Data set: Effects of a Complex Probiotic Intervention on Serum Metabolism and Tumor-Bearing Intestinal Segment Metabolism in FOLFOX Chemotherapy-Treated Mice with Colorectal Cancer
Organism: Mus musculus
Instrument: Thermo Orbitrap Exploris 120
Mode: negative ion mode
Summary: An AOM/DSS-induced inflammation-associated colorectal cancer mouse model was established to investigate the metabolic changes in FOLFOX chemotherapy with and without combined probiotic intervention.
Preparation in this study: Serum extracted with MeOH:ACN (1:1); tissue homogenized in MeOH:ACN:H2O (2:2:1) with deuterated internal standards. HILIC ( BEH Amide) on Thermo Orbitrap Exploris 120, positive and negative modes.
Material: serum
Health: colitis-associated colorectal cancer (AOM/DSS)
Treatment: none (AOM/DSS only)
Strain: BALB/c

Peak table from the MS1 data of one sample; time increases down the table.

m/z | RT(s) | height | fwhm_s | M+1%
341.109 | 59 | 1.4e5 | 5 | -
467.937 | 59 | 1.2e5 | 6 | -
335.151 | 59 | 1.0e5 | 8 | -
914.550 | 59 | 1.0e5 | 10 | -
483.911 | 59 | 9.4e4 | 6 | -
112.040 | 59 | 8.5e4 | 5 | -
106.041 | 59 | 8.5e4 | 9 | -
236.991 | 59 | 8.2e4 | 8 | -
352.103 | 59 | 7.2e4 | 5 | -
304.235 | 59 | 7.1e4 | 9 | -
202.071 | 60 | 7.8e5 | 5 | -
382.113 | 60 | 5.4e5 | 12 | -
265.066 | 60 | 1.8e5 | 5 | -
314.063 | 60 | 1.5e5 | 12 | -
179.996 | 60 | 1.3e5 | 21 | -
109.040 | 60 | 1.3e5 | 17 | -
186.055 | 60 | 1.2e5 | 9 | -
128.035 | 60 | 1.2e5 | 19 | -
262.092 | 60 | 1.1e5 | 5 | -
238.048 | 60 | 1.1e5 | 4 | -
242.021 | 60 | 9.7e4 | 5 | -
231.978 | 60 | 9.2e4 | 11 | -
162.055 | 60 | 7.0e4 | 10 | -
520.245 | 60 | 6.4e4 | 9 | -
465.303 | 61 | 1.0e6 | 3 | -
212.001 | 61 | 4.2e5 | 3 | -
172.990 | 61 | 2.6e5 | 5 | -
145.050 | 61 | 1.9e5 | 11 | -
125.024 | 61 | 1.6e5 | 9 | -
143.071 | 61 | 1.1e5 | 12 | -
870.547 | 61 | 1.1e5 | 11 | -
365.266 | 61 | 9.3e4 | 8 | -
135.045 | 61 | 8.1e4 | 7 | -
748.524 | 61 | 7.9e4 | 7 | -
144.030 | 61 | 7.8e4 | 9 | -
205.035 | 61 | 7.1e4 | 8 | -
961.623 | 61 | 6.7e4 | 5 | -
779.575 | 61 | 6.5e4 | 5 | -
217.002 | 61 | 1.5e6 | 28 | -
295.102 | 61 | 7.1e5 | 11 | 13
363.217 | 61 | 4.0e5 | 17 | 26
310.113 | 61 | 1.7e5 | 8 | -
861.546 | 61 | 1.6e5 | 25 | -
147.066 | 61 | 1.4e5 | 11 | -
445.206 | 61 | 1.3e5 | 5 | -
234.975 | 61 | 1.2e5 | 12 | -
397.124 | 61 | 1.0e5 | 8 | -
269.069 | 61 | 9.8e4 | 4 | -
351.218 | 61 | 8.2e4 | 9 | -
337.118 | 61 | 7.9e4 | 10 | -
199.022 | 61 | 7.5e4 | 5 | -
95.025 | 61 | 7.4e4 | 8 | -
367.211 | 61 | 6.5e4 | 4 | -
286.068 | 62 | 2.1e5 | 9 | -
191.082 | 62 | 2.0e5 | 5 | -
143.991 | 62 | 1.7e5 | 9 | -
153.016 | 62 | 1.1e5 | 7 | -
226.047 | 62 | 8.8e4 | 9 | -
231.076 | 62 | 8.7e4 | 11 | -
237.006 | 62 | 7.8e4 | 6 | -
289.043 | 62 | 7.2e4 | 4 | -
165.040 | 62 | 6.9e4 | 7 | -
831.592 | 62 | 6.4e4 | 5 | -
240.035 | 63 | 1.7e6 | 27 | -
168.033 | 63 | 2.4e5 | 5 | -
242.069 | 63 | 1.6e5 | 5 | -
290.142 | 63 | 1.4e5 | 20 | -
127.051 | 63 | 1.1e5 | 13 | -
228.159 | 63 | 1.1e5 | 8 | -
309.081 | 63 | 9.1e4 | 5 | -
762.582 | 63 | 9.0e4 | 9 | -
239.059 | 63 | 8.1e4 | 13 | -
302.042 | 63 | 7.9e4 | 5 | -
156.990 | 63 | 1.4e6 | 25 | 5
146.965 | 63 | 1.2e6 | 11 | -
235.973 | 63 | 5.3e5 | 15 | -
201.025 | 63 | 4.1e5 | 28 | -
313.237 | 63 | 2.1e5 | 11 | -
137.035 | 63 | 1.8e5 | 5 | -
253.071 | 63 | 1.7e5 | 5 | -
223.019 | 63 | 1.5e5 | 8 | -
254.062 | 63 | 1.1e5 | 9 | -
175.952 | 63 | 9.5e4 | 7 | -
341.268 | 63 | 7.8e4 | 9 | -
900.543 | 63 | 7.7e4 | 5 | -
174.992 | 63 | 7.6e4 | 7 | -
255.159 | 63 | 6.3e4 | 5 | -
802.570 | 63 | 5.8e4 | 6 | -
99.008 | 64 | 8.1e5 | 9 | -
267.107 | 64 | 5.1e5 | 8 | -
162.939 | 64 | 2.0e5 | 10 | -
199.058 | 64 | 1.8e5 | 9 | -
354.118 | 64 | 1.3e5 | 5 | -
873.700 | 64 | 1.3e5 | 10 | -
259.042 | 64 | 1.2e5 | 7 | -
926.610 | 64 | 1.2e5 | 7 | 53
250.967 | 64 | 1.1e5 | 5 | -
478.292 | 64 | 1.0e5 | 11 | -
112.999 | 64 | 9.6e4 | 7 | -
870.676 | 64 | 8.5e4 | 11 | -
